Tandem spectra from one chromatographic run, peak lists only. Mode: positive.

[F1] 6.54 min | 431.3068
107.0839 (7)
119.0791 (7)
121.0630 (28)
131.0841 (19)
132.0484 (7)
139.0739 (45)
143.0639 (7)
145.1021 (9)
147.1124 (13)
149.1299 (25)
155.0848 (12)
157.0993 (21)
159.1161 (13)
161.1333 (23)
173.0967 (7)
175.1100 (8)
177.1308 (9)
196.1190 (8)
197.1377 (8)
201.1603 (8)
211.1439 (13)
225.1660 (9)
236.1576 (12)
241.1975 (15)
251.1805 (55)
252.1818 (24)
253.1927 (11)
255.2124 (7)
269.1899 (77)
270.1949 (11)
271.2037 (18)
273.2242 (8)
287.2009 (100)
288.2084 (10)
289.2160 (10)
337.2024 (7)

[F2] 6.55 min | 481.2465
95.0804 (29)
147.1112 (26)
149.0939 (23)
155.0094 (39)
159.0890 (20)
165.0905 (100)
175.0595 (20)
177.0956 (23)
177.1683 (20)
178.0233 (20)
191.1011 (22)
193.0639 (21)
199.1297 (20)
205.1196 (20)
208.1001 (20)
211.1335 (30)
213.1165 (22)
231.1341 (28)
279.9720 (20)
317.2303 (25)
365.2010 (32)
392.2155 (29)

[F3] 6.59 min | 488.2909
93.0684 (7)
95.0813 (5)
107.0845 (6)
109.0968 (5)
121.1022 (6)
133.1021 (5)
135.0273 (6)
135.1165 (9)
136.0393 (6)
147.1138 (14)
148.0386 (30)
152.0363 (7)
153.0418 (18)
154.0481 (11)
161.1304 (6)
164.0344 (11)
166.0494 (90)
167.0523 (16)
174.0595 (13)
175.0243 (6)
186.0872 (6)
192.0648 (18)
200.0693 (7)
206.0797 (7)
214.0943 (8)
217.1945 (14)
228.1037 (7)
259.1208 (11)
292.1545 (6)
324.2272 (9)
352.2261 (71)
353.2285 (14)
370.2371 (100)
371.2424 (36)
388.2463 (82)
389.2585 (21)

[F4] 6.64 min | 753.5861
95.0835 (2)
121.0996 (3)
135.1160 (6)
149.1316 (9)
151.1105 (3)
163.1472 (10)
167.1040 (2)
169.1221 (3)
177.1290 (2)
177.1641 (8)
181.1203 (5)
189.1632 (4)
191.1426 (2)
191.1788 (5)
195.1372 (12)
203.1782 (3)
205.1580 (3)
205.1937 (3)
209.1530 (9)
217.1954 (4)
219.1742 (3)
223.1685 (5)
231.2102 (2)
235.1692 (4)
237.1826 (3)
245.2252 (4)
249.1846 (9)
263.1992 (8)
277.2158 (4)
323.2737 (13)
324.2761 (3)
341.2832 (16)
342.2858 (4)
359.2933 (100)
360.2977 (26)
361.2995 (3)

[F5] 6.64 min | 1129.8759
135.1148 (1)
149.1319 (3)
163.1472 (2)
169.1215 (2)
177.1633 (3)
181.1216 (1)
191.1788 (2)
195.1374 (3)
205.1942 (2)
209.1531 (3)
217.1949 (1)
223.1688 (3)
231.2107 (1)
235.1689 (1)
237.1843 (2)
245.2270 (2)
249.1846 (3)
263.2002 (3)
277.2156 (1)
323.2728 (5)
324.2754 (1)
341.2838 (13)
342.2865 (3)
359.2938 (100)
360.2971 (24)
361.3005 (3)
699.5716 (2)
735.5901 (1)

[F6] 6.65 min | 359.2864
81.0688 (9)
91.0528 (9)
93.0679 (26)
95.0838 (38)
105.0680 (17)
107.0843 (76)
109.0995 (46)
119.0841 (21)
121.0999 (68)
123.1148 (18)
133.0991 (36)
135.0798 (10)
135.1150 (100)
136.1188 (12)
145.0999 (13)
147.1163 (32)
149.0953 (12)
149.1315 (72)
151.1111 (10)
159.1167 (14)
161.1313 (31)
163.1106 (13)
163.1475 (34)
175.1472 (14)
177.1264 (18)
177.1630 (13)
181.1204 (13)
187.1474 (14)
189.1623 (23)
195.1371 (23)
201.1632 (9)
203.1784 (16)
235.1688 (11)
249.1860 (19)
263.1992 (13)
323.2721 (12)

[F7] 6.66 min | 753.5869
95.0837 (2)
109.0996 (3)
121.0995 (3)
135.1155 (6)
137.1314 (2)
149.1313 (11)
151.1101 (3)
163.1472 (9)
167.1054 (2)
169.1206 (3)
177.1627 (7)
181.1218 (5)
189.1626 (3)
191.1787 (4)
195.1371 (13)
203.1788 (4)
205.1574 (4)
205.1945 (2)
209.1528 (8)
217.1944 (3)
219.1732 (2)
223.1684 (5)
231.2098 (3)
235.1684 (3)
237.1848 (3)
245.2255 (5)
249.1845 (10)
263.2002 (8)
277.2148 (4)
323.2726 (12)
324.2759 (3)
341.2835 (16)
342.2866 (5)
359.2937 (100)
360.2972 (26)
361.3012 (3)

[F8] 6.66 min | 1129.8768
135.1156 (2)
149.1311 (3)
151.1469 (1)
163.1471 (3)
169.1218 (2)
177.1631 (3)
181.1214 (1)
191.1790 (2)
195.1372 (4)
205.1585 (1)
205.1941 (2)
209.1530 (3)
217.1948 (1)
223.1686 (3)
231.2111 (1)
235.1687 (1)
237.1841 (2)
245.2262 (3)
249.1847 (3)
263.2005 (3)
277.2158 (2)
323.2730 (5)
324.2760 (1)
341.2834 (15)
342.2869 (3)
359.2937 (100)
360.2973 (24)
361.3000 (3)
699.5693 (1)

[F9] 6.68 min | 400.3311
85.0264 (44)
93.0680 (29)
95.0850 (34)
107.0837 (57)
109.0998 (65)
119.0842 (16)
121.0994 (63)
123.1148 (40)
131.0828 (17)
133.0995 (25)
135.1154 (100)
144.1003 (21)
145.1001 (20)
147.1167 (30)
149.0958 (16)
149.1317 (82)
161.1298 (37)
163.1465 (47)
175.1482 (27)
177.1254 (17)
177.1629 (27)
181.1208 (18)
187.1485 (37)
189.1638 (35)
195.1367 (35)
203.1782 (22)
209.1518 (17)
213.1639 (28)
215.1789 (19)
217.1959 (21)
227.1777 (16)
229.1947 (19)
249.1853 (24)
323.2727 (47)
341.2825 (23)
359.2942 (48)

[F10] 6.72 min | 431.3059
105.0670 (12)
109.0999 (11)
119.0844 (11)
131.0847 (13)
133.0997 (36)
135.1178 (17)
145.1019 (21)
147.1148 (29)
149.1308 (13)
159.1149 (20)
161.1327 (16)
171.1165 (22)
173.1314 (38)
185.1310 (27)
187.1469 (45)
191.1418 (17)
195.1363 (11)
199.1473 (22)
215.1406 (16)
225.1606 (12)
241.1928 (18)
255.2100 (31)
273.2208 (28)
281.2257 (39)
299.2365 (100)
300.2415 (23)
317.2460 (23)
328.2633 (17)
384.3267 (57)
385.3306 (13)
395.2939 (72)
396.2949 (13)
401.3502 (55)
413.3022 (62)
414.3065 (16)
429.3176 (47)

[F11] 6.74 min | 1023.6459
177.1265 (1)
318.1696 (1)
323.2732 (7)
324.2756 (1)
341.2834 (14)
342.2881 (5)
494.3255 (100)
495.3285 (32)
496.3328 (5)
512.3367 (56)
513.3408 (19)
514.3433 (3)

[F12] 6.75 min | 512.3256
95.0839 (11)
107.0837 (12)
109.0995 (14)
121.0997 (19)
135.1150 (34)
136.0383 (20)
147.1160 (14)
149.1315 (30)
154.0494 (21)
161.1309 (16)
163.1112 (11)
163.1472 (19)
175.1474 (12)
177.1269 (38)
177.1627 (11)
187.1474 (10)
189.1633 (16)
191.1421 (15)
203.1792 (14)
213.1631 (12)
217.1950 (11)
218.0803 (19)
227.1784 (10)
231.1740 (11)
236.0915 (45)
250.1080 (15)
304.1531 (14)
318.1701 (13)
323.2728 (46)
324.2748 (13)
330.1689 (14)
332.1844 (10)
341.2822 (55)
342.2863 (14)
494.3257 (100)
495.3292 (31)

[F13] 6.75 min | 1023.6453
236.0924 (2)
304.1537 (1)
323.2724 (6)
324.2751 (2)
330.1700 (2)
341.2834 (16)
342.2873 (5)
494.3260 (100)
495.3291 (31)
496.3298 (5)
512.3361 (59)
513.3395 (17)
514.3433 (3)

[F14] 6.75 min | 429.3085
105.0702 (27)
107.0835 (35)
115.0353 (41)
121.0994 (35)
133.1002 (41)
134.0566 (44)
145.0985 (63)
147.1159 (69)
149.0952 (42)
151.0746 (41)
152.0688 (29)
157.1038 (21)
159.1150 (30)
161.1312 (71)
163.1104 (31)
173.1312 (40)
184.0708 (42)
185.1315 (34)
187.1451 (50)
189.1637 (22)
191.1086 (27)
191.1427 (23)
213.1606 (37)
215.1353 (20)
223.1436 (21)
255.2110 (51)
281.2264 (36)
289.2146 (77)
299.2381 (100)
300.2420 (22)
317.2524 (21)
393.2800 (20)
395.2923 (44)
411.3015 (23)
413.2625 (19)
413.3027 (58)

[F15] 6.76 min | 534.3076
96.0889 (10)
104.0770 (9)
104.1037 (26)
114.0893 (18)
122.0694 (9)
133.0981 (11)
163.1500 (8)
177.1590 (10)
182.0638 (8)
184.0726 (100)
264.1223 (12)
267.1222 (11)
282.2702 (8)
319.2223 (12)
438.2925 (8)
495.3303 (8)
500.4274 (12)
506.2920 (12)
514.3065 (8)
516.3140 (37)
518.3058 (8)
524.3148 (11)
531.3724 (10)
532.2744 (11)
532.3735 (10)

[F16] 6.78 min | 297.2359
83.0454 (5)
91.0511 (14)
93.0672 (15)
95.0856 (36)
97.0645 (6)
99.0785 (13)
105.0681 (37)
107.0845 (18)
109.0629 (6)
109.0999 (16)
119.0836 (28)
121.0994 (16)
123.1173 (6)
131.0837 (19)
133.0990 (13)
135.1158 (15)
137.0967 (5)
137.1312 (6)
139.1107 (5)
145.1019 (14)
147.1158 (100)
148.1160 (7)
149.0946 (5)
149.1316 (7)
153.1245 (9)
159.1157 (6)
161.1324 (8)
163.1107 (15)
163.1494 (13)
165.1242 (13)
173.1304 (6)
181.1594 (6)
186.2210 (8)
187.1477 (9)
243.2070 (15)
261.2216 (5)

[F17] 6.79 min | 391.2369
91.0490 (28)
105.0687 (25)
107.0842 (22)
109.0965 (26)
145.0993 (24)
149.0508 (22)
149.1307 (23)
152.9674 (27)
152.9827 (37)
170.9982 (24)
171.1142 (24)
172.9903 (25)
173.0100 (44)
174.9904 (23)
189.0095 (38)
189.0314 (35)
193.0672 (25)
197.0058 (25)
201.0121 (47)
213.0367 (32)
225.0442 (100)
226.0465 (31)
227.0462 (44)
243.0661 (30)
251.0719 (27)
253.0713 (25)
255.0656 (38)
257.1078 (23)
267.0612 (38)
283.0320 (24)
299.0611 (54)
321.1540 (54)
331.2231 (79)
332.2190 (27)
351.1598 (27)
353.1808 (29)

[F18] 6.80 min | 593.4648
95.0834 (20)
97.1006 (4)
107.0853 (4)
109.1003 (9)
113.0949 (7)
121.1012 (6)
123.1125 (5)
133.0979 (7)
135.1168 (9)
137.1312 (12)
145.0987 (4)
147.1164 (16)
148.1216 (3)
149.0962 (3)
149.1313 (14)
151.1476 (6)
161.1335 (4)
163.1115 (4)
163.1488 (4)
165.1272 (7)
167.1446 (6)
173.1285 (3)
177.1253 (4)
181.1588 (5)
195.1381 (5)
209.1528 (14)
223.1684 (7)
233.2308 (3)
243.2081 (8)
261.2208 (13)
279.2316 (100)
280.2346 (29)
295.1158 (5)
297.2399 (4)
319.2249 (4)
353.1958 (4)

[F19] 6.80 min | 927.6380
253.1091 (2)
269.1049 (2)
271.1201 (5)
287.1125 (1)
297.0736 (2)
335.1895 (19)
336.1926 (3)
353.1999 (100)
354.2032 (18)
355.2018 (3)
371.2108 (8)
372.2173 (2)
376.2185 (4)
631.4241 (74)
632.4274 (26)
633.4300 (5)

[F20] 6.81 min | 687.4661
189.0039 (1)
269.0699 (1)
319.2236 (53)
320.2273 (12)
331.2223 (6)
332.2320 (2)
351.1651 (2)
353.1629 (3)
355.1607 (1)
391.2451 (100)
392.2485 (26)
393.2502 (3)

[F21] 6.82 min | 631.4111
121.0993 (3)
155.0702 (2)
187.1372 (2)
209.0780 (2)
235.1046 (2)
251.0988 (3)
253.1124 (4)
254.1132 (2)
257.0999 (2)
259.1257 (2)
269.1067 (7)
271.1218 (10)
277.1356 (2)
287.1182 (5)
290.2879 (2)
305.1854 (2)
319.2227 (18)
320.2269 (6)
323.1945 (2)
331.2551 (2)
333.2068 (2)
333.2404 (3)
334.2462 (2)
335.1037 (2)
335.1874 (19)
336.1938 (4)
347.2183 (2)
353.1990 (100)
354.2040 (17)
369.2116 (2)
371.2119 (18)
372.2119 (3)
376.2207 (2)
568.2892 (2)
592.4033 (2)
631.4192 (4)

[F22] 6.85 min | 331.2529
79.0516 (3)
91.0517 (6)
95.0841 (10)
103.0578 (4)
107.0832 (6)
113.0610 (3)
117.0484 (4)
117.0697 (5)
119.0839 (100)
120.0848 (8)
121.1006 (3)
123.1177 (3)
147.1135 (6)
173.0592 (4)
212.2347 (22)
213.2390 (4)
214.2540 (4)
273.2460 (4)

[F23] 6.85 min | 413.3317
86.0962 (4)
91.0563 (4)
95.0838 (4)
98.9714 (5)
99.0757 (6)
105.0659 (7)
119.0834 (4)
121.0996 (8)
123.0792 (11)
130.0847 (5)
133.1006 (7)
135.1158 (6)
145.0988 (6)
149.0644 (5)
149.1355 (8)
151.0741 (100)
152.0753 (11)
163.0773 (6)
173.0935 (8)
177.0941 (14)
191.1055 (56)
191.1847 (4)
199.1517 (6)
201.1620 (5)
205.1194 (14)
207.0463 (7)
211.0621 (4)
233.0639 (5)
243.1742 (5)
271.2018 (4)
331.2145 (4)
335.2058 (6)
356.2900 (4)
373.2223 (5)

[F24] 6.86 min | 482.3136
98.9813 (5)
105.0647 (5)
107.0877 (5)
119.0835 (7)
121.1009 (9)
131.0830 (5)
144.0798 (5)
145.0830 (5)
145.1008 (7)
149.1294 (11)
155.0085 (20)
159.1175 (5)
161.1317 (5)
163.0739 (5)
163.1494 (5)
165.0936 (4)
173.0218 (5)
173.1320 (26)
174.1342 (4)
175.1475 (7)
185.1326 (6)
187.1477 (55)
188.1463 (7)
191.1748 (23)
192.1820 (8)
201.1622 (8)
203.1780 (11)
215.1780 (8)
216.1812 (4)
229.1945 (5)
233.1535 (21)
247.1695 (31)
310.3097 (21)
341.3034 (100)
342.3057 (21)
437.3438 (4)

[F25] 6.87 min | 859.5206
104.1049 (55)
166.0937 (58)
297.1301 (83)
353.1863 (57)
417.2778 (57)
429.3225 (79)
471.2630 (48)
489.2424 (56)
493.3151 (100)
494.3232 (57)
551.2754 (52)
563.2692 (86)
856.5737 (64)

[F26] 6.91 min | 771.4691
368.1524 (37)
375.2509 (41)
391.2466 (100)
397.2695 (93)
398.2707 (69)
401.2238 (54)
437.1913 (48)
456.3231 (57)
471.3428 (52)
685.3708 (37)

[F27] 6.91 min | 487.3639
82.0690 (2)
91.0600 (2)
121.1010 (2)
146.0194 (2)
147.1162 (2)
153.0419 (3)
157.0960 (2)
162.0887 (5)
164.0371 (8)
166.0481 (6)
172.9948 (2)
173.1294 (2)
187.1436 (2)
195.0302 (2)
211.1463 (2)
230.0798 (3)
232.0597 (28)
233.0627 (6)
250.0704 (100)
251.0737 (15)
252.0803 (3)
265.0907 (2)
279.1447 (2)
284.0990 (2)
324.2437 (2)
352.2245 (6)
353.2350 (2)
370.2348 (3)
388.2444 (8)
413.2326 (2)
431.2550 (2)
449.2633 (3)
450.2562 (2)
470.2303 (2)

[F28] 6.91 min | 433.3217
93.0666 (1)
95.0845 (2)
105.0687 (2)
107.0775 (1)
113.0577 (3)
121.0976 (3)
123.1152 (3)
133.0982 (4)
135.1154 (3)
145.1005 (5)
147.1143 (8)
149.0952 (3)
149.1326 (2)
151.0748 (3)
159.1137 (4)
161.1309 (18)
162.1350 (3)
173.1320 (6)
187.1499 (3)
191.1056 (3)
199.1481 (5)
213.1630 (2)
215.1783 (3)
253.1935 (3)
255.2101 (100)
256.2144 (21)
257.2159 (3)
273.2206 (70)
274.2226 (11)
289.2144 (2)
357.2782 (7)
384.3283 (2)
401.3510 (3)
415.3201 (12)
416.3237 (3)
433.3277 (4)

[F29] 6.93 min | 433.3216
105.0673 (1)
107.0830 (3)
109.0994 (2)
113.0577 (3)
121.0998 (2)
133.0982 (3)
135.1153 (4)
145.1003 (3)
147.1166 (10)
148.1179 (2)
149.1320 (2)
151.0739 (3)
159.1173 (6)
161.1312 (19)
162.1355 (2)
173.1321 (7)
174.1364 (1)
175.1448 (2)
185.1328 (2)
187.1468 (1)
199.1479 (2)
213.1668 (2)
215.1768 (1)
227.1785 (1)
253.1913 (1)
255.2102 (100)
256.2147 (17)
257.2157 (2)
271.2094 (1)
273.2207 (67)
274.2246 (14)
275.2226 (2)
357.2769 (4)
401.3572 (1)
415.3170 (9)
416.3293 (3)

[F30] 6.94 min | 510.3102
107.0824 (14)
119.0854 (10)
121.0992 (14)
133.1012 (17)
135.1170 (12)
136.0381 (25)
147.1158 (18)
154.0503 (18)
159.1167 (22)
161.1291 (14)
163.1470 (12)
175.1070 (9)
175.1484 (12)
177.1268 (32)
185.1297 (14)
189.1265 (12)
189.1648 (10)
191.1403 (12)
201.1631 (18)
213.1657 (13)
215.1813 (17)
218.0816 (15)
227.1788 (18)
229.1571 (10)
229.1979 (10)
231.1736 (10)
236.0896 (50)
243.2108 (11)
304.1566 (10)
321.2567 (11)
339.2675 (31)
344.1849 (12)
375.1648 (9)
492.3091 (100)
493.3120 (20)
494.3262 (29)

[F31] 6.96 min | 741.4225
103.0371 (32)
135.1155 (27)
167.0690 (39)
301.2532 (23)
339.2728 (34)
353.1897 (26)
367.2105 (24)
375.2543 (29)
391.2531 (27)
411.2514 (23)
449.2477 (33)
622.0393 (25)
683.4417 (100)
684.4340 (28)

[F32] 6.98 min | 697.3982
184.0745 (2)
341.2079 (1)
357.2447 (2)
359.2541 (6)
360.2557 (1)
361.2707 (100)
362.2736 (11)
639.4104 (6)
640.4158 (3)

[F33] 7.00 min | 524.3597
86.0943 (2)
104.1054 (16)
124.9985 (5)
184.0723 (100)
185.0758 (5)
258.1098 (3)
341.3035 (3)
506.3601 (4)

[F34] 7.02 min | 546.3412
86.0955 (4)
103.0336 (1)
104.1053 (32)
105.1077 (3)
109.0986 (2)
121.0626 (1)
125.0013 (1)
135.0788 (1)
146.9804 (25)
154.9421 (1)
162.9452 (2)
163.0188 (1)
176.9865 (2)
180.9594 (2)
184.0724 (5)
198.9701 (2)
216.9799 (4)
228.9788 (1)
232.0573 (1)
240.0970 (2)
250.0715 (2)
341.3065 (18)
342.3068 (5)
343.3087 (1)
356.2955 (1)
357.3015 (2)
443.2512 (3)
444.2518 (1)
487.2789 (100)
488.2348 (2)
488.2798 (26)
489.2867 (2)
493.9985 (1)
506.3595 (4)
507.3614 (3)
546.3484 (7)

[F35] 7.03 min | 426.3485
85.0260 (73)
85.0830 (7)
95.0839 (10)
97.0432 (5)
107.0853 (19)
108.0884 (7)
109.0994 (7)
119.0854 (7)
121.0980 (14)
123.1123 (6)
129.0776 (9)
135.1160 (11)
144.1018 (34)
149.0934 (12)
149.1308 (13)
150.9693 (7)
151.1489 (9)
172.1204 (7)
183.1024 (6)
201.1616 (8)
209.1842 (6)
240.0658 (8)
247.2365 (10)
265.2533 (18)
267.2682 (7)
269.1735 (12)
283.1885 (6)
297.2079 (8)
317.1618 (6)
324.3250 (100)
325.2355 (7)
325.3195 (12)
335.1902 (7)
340.2294 (6)
367.2810 (12)
368.2993 (5)

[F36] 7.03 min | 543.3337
86.0929 (2)
95.0828 (2)
103.0386 (7)
104.1059 (51)
105.1105 (3)
119.0482 (3)
133.0865 (2)
146.9815 (24)
161.1232 (2)
165.0891 (4)
184.0739 (12)
198.9631 (2)
216.9785 (4)
221.0183 (2)
228.9734 (2)
240.0984 (3)
241.0952 (3)
246.9906 (2)
247.1993 (5)
254.9975 (3)
256.2632 (2)
286.9282 (2)
296.9492 (2)
334.9575 (4)
341.3062 (39)
342.3092 (4)
443.2599 (3)
447.2083 (2)
447.2827 (5)
487.1978 (4)
487.2788 (100)
488.2779 (4)
495.2630 (2)
506.3585 (13)
507.3670 (4)
541.3352 (10)

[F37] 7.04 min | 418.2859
93.0679 (7)
107.0852 (9)
108.0421 (25)
109.0971 (8)
110.0573 (10)
121.0624 (7)
121.0966 (9)
123.1126 (6)
136.0384 (100)
137.0413 (8)
149.1351 (9)
152.0345 (57)
154.0497 (26)
180.0277 (14)
204.0670 (11)
218.0819 (25)
222.0755 (16)
232.0951 (15)
236.0916 (10)
246.1118 (21)
250.1101 (6)
260.1283 (14)
264.1203 (13)
265.2525 (9)
278.1377 (8)
279.1407 (6)
288.1582 (9)
293.1360 (7)
317.2480 (12)
321.2084 (6)
339.2143 (9)
341.2426 (12)
357.2376 (10)
359.2524 (11)
400.2857 (14)
418.2916 (39)

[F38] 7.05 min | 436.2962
95.0832 (6)
108.0435 (7)
109.1002 (5)
121.0999 (7)
134.0216 (8)
135.1146 (7)
136.0380 (94)
138.0539 (6)
152.0332 (42)
154.0489 (34)
180.0278 (18)
204.0670 (14)
218.0808 (27)
222.0757 (10)
232.0965 (18)
234.1119 (5)
236.0917 (16)
246.1134 (12)
247.2409 (8)
248.1276 (5)
250.1070 (19)
260.1272 (15)
264.1221 (16)
265.2529 (9)
274.1433 (7)
278.1371 (14)
292.1538 (10)
306.1726 (9)
320.1853 (7)
334.1955 (8)
348.2153 (6)
362.2301 (7)
400.2838 (25)
401.2884 (6)
418.2948 (100)
419.2985 (24)

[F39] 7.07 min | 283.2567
79.0510 (8)
81.0681 (12)
83.0827 (13)
91.0521 (20)
93.0682 (62)
94.0714 (9)
95.0842 (65)
97.0633 (54)
97.1004 (32)
105.0680 (13)
107.0838 (100)
108.0882 (6)
109.1002 (41)
111.0787 (38)
111.1155 (13)
121.0993 (96)
122.1018 (5)
123.1135 (12)
125.0944 (20)
135.1148 (81)
136.1168 (10)
137.1317 (5)
139.1097 (20)
149.1313 (50)
150.1364 (5)
153.1274 (20)
163.1472 (23)
167.1422 (5)
177.1632 (19)
178.1674 (6)
181.1583 (6)
191.1777 (14)
195.1766 (6)
205.1956 (5)
247.2413 (11)
265.2526 (6)

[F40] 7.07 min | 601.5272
95.0837 (5)
97.0996 (7)
107.0840 (5)
109.0996 (6)
111.0792 (4)
111.1154 (5)
121.0995 (10)
123.1157 (4)
125.0948 (8)
129.0892 (4)
135.1155 (16)
139.1105 (16)
143.1058 (5)
149.1314 (19)
153.1265 (17)
157.1218 (6)
163.1471 (17)
167.1422 (15)
171.1371 (7)
177.1628 (15)
181.1577 (15)
185.1525 (8)
191.1788 (13)
195.1738 (15)
199.1683 (10)
205.1945 (5)
209.1896 (12)
213.1840 (10)
223.2053 (5)
227.2001 (7)
247.2417 (75)
248.2448 (15)
265.2520 (100)
266.2555 (21)
283.2625 (67)
284.2660 (14)

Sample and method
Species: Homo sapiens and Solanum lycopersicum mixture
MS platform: maXis
Preparation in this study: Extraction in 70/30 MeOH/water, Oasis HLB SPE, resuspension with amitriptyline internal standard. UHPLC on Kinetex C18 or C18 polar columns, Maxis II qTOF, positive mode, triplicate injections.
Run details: serum percent: 25; material: mixture of human serum (NIST SRM 1950), human fecal extracts and tomato seedling extract; extract: 70/30 methanol/water, SPE Oasis HLB
Project: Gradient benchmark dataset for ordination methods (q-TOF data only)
